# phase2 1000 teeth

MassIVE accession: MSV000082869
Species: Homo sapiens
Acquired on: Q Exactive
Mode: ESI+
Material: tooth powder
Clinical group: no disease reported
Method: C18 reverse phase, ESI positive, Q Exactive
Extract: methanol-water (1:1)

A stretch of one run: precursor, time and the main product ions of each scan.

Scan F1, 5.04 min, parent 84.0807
peak_mz|Int.
84.0808|1.000
82.2608|0.042

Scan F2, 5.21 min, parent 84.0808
peak_mz|Int.
84.0808|0.485
84.0445|1.000

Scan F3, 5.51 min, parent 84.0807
peak_mz|Int.
84.0809|0.489
84.0558|0.149
84.0445|1.000

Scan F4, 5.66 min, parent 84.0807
peak_mz|Int.
84.0808|0.459
84.0557|0.152
84.0445|1.000

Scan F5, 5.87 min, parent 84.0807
peak_mz|Int.
84.0808|1.000
78.8393|0.038

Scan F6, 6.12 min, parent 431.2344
peak_mz|Int.
431.2321|0.031
375.1719|1.000
319.1090|0.742
263.0465|0.777

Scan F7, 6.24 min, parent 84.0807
peak_mz|Int.
84.0809|0.599
84.0638|0.142
84.0556|0.264
84.0444|1.000

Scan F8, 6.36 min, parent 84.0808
peak_mz|Int.
84.0809|0.676
84.0638|0.150
84.0557|0.276
84.0445|1.000

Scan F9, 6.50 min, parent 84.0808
peak_mz|Int.
84.0809|0.835
84.0639|0.175
84.0558|0.383
84.0445|1.000

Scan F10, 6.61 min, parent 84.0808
peak_mz|Int.
84.0809|1.000
84.0637|0.245
84.0558|0.380
84.0445|0.893

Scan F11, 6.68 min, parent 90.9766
peak_mz|Int.
90.9766|0.700
88.0043|1.000
76.0448|0.517

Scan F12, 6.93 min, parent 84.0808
peak_mz|Int.
84.0809|1.000
84.0637|0.302
84.0557|0.394
84.0445|0.553

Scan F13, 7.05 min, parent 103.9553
peak_mz|Int.
86.0964|0.173
86.0599|1.000

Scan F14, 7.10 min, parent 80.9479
peak_mz|Int.
80.9480|1.000
79.0542|0.075

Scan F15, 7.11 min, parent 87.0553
peak_mz|Int.
87.0997|0.021
87.0918|0.101
87.0631|0.132
87.0553|1.000

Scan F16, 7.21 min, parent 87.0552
peak_mz|Int.
87.0916|0.103
87.0553|1.000

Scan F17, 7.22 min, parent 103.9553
peak_mz|Int.
87.0440|0.135
86.0963|0.145
86.0600|1.000
84.9399|0.095

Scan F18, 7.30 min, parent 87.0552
peak_mz|Int.
87.0993|0.030
87.0918|0.110
87.0631|0.188
87.0553|1.000

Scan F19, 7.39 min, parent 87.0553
peak_mz|Int.
87.0553|1.000
84.9740|0.031

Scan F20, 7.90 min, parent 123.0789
peak_mz|Int.
123.0802|0.275
102.2901|0.022
82.0527|1.000

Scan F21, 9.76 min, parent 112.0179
peak_mz|Int.
98.0073|0.409
97.0096|0.034
89.0020|1.000
88.0043|0.079
79.9966|0.020

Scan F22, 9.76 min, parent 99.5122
peak_mz|Int.
97.0096|0.562
88.0043|1.000

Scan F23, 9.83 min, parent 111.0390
peak_mz|Int.
99.0137|0.053
97.0095|0.484
96.0091|0.032
94.0287|0.025
90.9476|0.040
88.0042|1.000
87.0041|0.431
83.0606|0.021
79.0180|0.063
78.9988|0.024
77.9990|0.047

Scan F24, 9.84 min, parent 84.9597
peak_mz|Int.
85.0760|0.073
85.0397|0.104
84.9598|1.000
84.9112|0.009

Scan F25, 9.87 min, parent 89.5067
peak_mz|Int.
87.0041|1.000
77.9989|0.106

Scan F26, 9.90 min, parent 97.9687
peak_mz|Int.
96.0093|0.096
90.9477|0.383
87.0041|1.000
86.0065|0.118
77.9989|0.083

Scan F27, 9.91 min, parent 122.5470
peak_mz|Int.
88.0232|0.388
79.0181|1.000
